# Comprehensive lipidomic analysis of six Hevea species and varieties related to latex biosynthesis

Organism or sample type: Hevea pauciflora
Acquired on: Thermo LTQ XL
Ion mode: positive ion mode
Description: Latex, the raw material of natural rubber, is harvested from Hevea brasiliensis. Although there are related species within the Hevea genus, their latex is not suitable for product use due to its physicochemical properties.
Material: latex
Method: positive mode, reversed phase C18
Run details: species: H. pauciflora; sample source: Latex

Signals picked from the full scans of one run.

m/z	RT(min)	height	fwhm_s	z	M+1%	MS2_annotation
952.7	24.58	1.1e4	20	-	-
860.7	24.65	3.0e5	12	-	-	C53H98NO7+
690.6	24.65	1.1e5	20	1	52
750.6	24.65	5.1e4	16	-	-
1226.9	24.65	4.6e4	20	1	70
789.6	24.65	1.5e4	16	1	47
718.6	24.71	1.5e5	16	1	51
690.6	24.71	1.2e5	12	1	49
673.6	24.71	5.3e4	16	1	52
1231.9	24.71	3.7e4	20	1	67
413.3	24.71	3.3e4	16	1	30
695.5	24.71	2.6e4	16	1	42
481.4	24.71	1.0e4	16	-	-
1060.8	24.78	1.9e4	16	1	68
1062.9	24.78	1.4e4	20	-	-
1065.8	24.78	1.3e4	20	-	-
1088.9	24.78	9.9e3	28	1	99
912.8	24.85	1.6e4	16	-	-
934.7	24.85	1.3e4	45	-	-
765.6	24.85	1.2e4	21	1	43
371.1	24.85	9.5e3	77	-	-
882.7	24.92	3.0e4	16	-	-
810.7	24.92	2.7e4	25	1	74
782.7	24.92	2.0e4	16	1	50
911.8	24.92	1.2e4	25	-	-
1030.8	24.99	3.8e4	16	1	64
1130.3	24.99	2.6e4	16	1	66
1052.8	24.99	2.4e4	20	1	63
990.8	24.99	2.1e4	16	1	56
1057.8	24.99	1.0e4	25	1	74
886.8	25.06	6.3e4	16	1	64
914.8	25.06	4.3e4	16	1	66
732.6	25.06	2.8e4	16	-	-
1128.3	25.06	2.6e4	16	1	85
809.7	25.06	2.1e4	16	-	-
704.6	25.06	1.7e4	16	1	45
687.6	25.06	1.3e4	16	-	-
1078.8	25.12	5.5e4	20	1	73
1083.8	25.12	2.7e4	16	1	69
758.7	25.12	1.7e4	16	1	41
933.7	25.19	2.7e4	12	-	-
647.5	25.19	1.7e4	29	-	-
978.8	25.19	1.4e4	12	-	-
891.7	25.19	1.2e4	16	1	40
963.7	25.26	2.2e5	12	-	-
1036.8	25.26	1.1e4	20	1	43
1228.9	25.33	5.7e4	16	1	66
1233.9	25.33	4.4e4	20	1	83
291.2	25.33	2.2e4	25	-	-
655.5	25.33	1.8e4	12	-	-
995.8	25.33	9.8e3	24	-	-
964.7	25.40	4.8e5	16	1	35
1008.8	25.40	4.7e5	16	1	67
980.8	25.40	2.2e5	16	1	64
985.7	25.40	1.2e5	16	1	73
1001.7	25.40	9.7e4	16	1	77
893.7	25.40	8.3e4	20	1	64
888.8	25.40	8.3e4	20	1	57
916.8	25.40	6.1e4	20	1	62
909.7	25.40	2.8e4	20	1	52
397.4	25.40	1.4e4	25	-	-
720.6	25.46	1.2e5	20	1	54
692.6	25.46	1.0e5	16	1	46
694.6	25.46	1.0e5	16	1	53
666.6	25.46	8.3e4	16	1	60
649.6	25.46	5.2e4	16	1	43
675.6	25.46	5.0e4	20	1	51
1062.9	25.46	4.7e4	20	1	77
389.3	25.46	4.0e4	16	-	-
415.3	25.46	3.7e4	25	1	26
1067.8	25.46	3.2e4	20	1	59
697.6	25.46	2.8e4	12	-	-
1090.9	25.46	2.6e4	20	1	65
455.4	25.46	1.9e4	16	-	-
457.4	25.46	1.5e4	16	-	-
687.5	25.46	1.4e4	20	-	-
469.4	25.46	1.4e4	12	-	-
205.2	25.46	1.3e4	16	-	-
443.3	25.46	1.1e4	16	-	-
483.4	25.46	1.1e4	12	-	-
866.7	25.53	2.0e4	16	-	-
824.7	25.53	1.6e4	16	-	-
977.7	25.60	1.0e5	16	1	64
1022.8	25.60	3.6e4	16	1	85
1203.3	25.60	3.6e4	16	1	92
905.7	25.60	2.9e4	12	1	63
1202.3	25.60	2.9e4	16	-	-
950.8	25.60	2.2e4	33	-	-
1054.9	25.60	1.3e4	24	-	-
697.2	25.67	1.2e4	201	-	-
1193.4	25.67	1.0e4	25	1	74
935.7	25.74	1.6e5	16	1	69
980.8	25.74	1.2e5	20	-	-
838.7	25.74	3.5e4	16	1	48
1080.9	25.74	2.7e4	20	1	66
810.7	25.74	2.5e4	25	1	60
973.7	25.74	2.1e4	16	-	-
1085.8	25.74	1.2e4	37	-	-
793.7	25.74	1.1e4	16	1	63
980.8	25.80	8.5e4	12	-	-
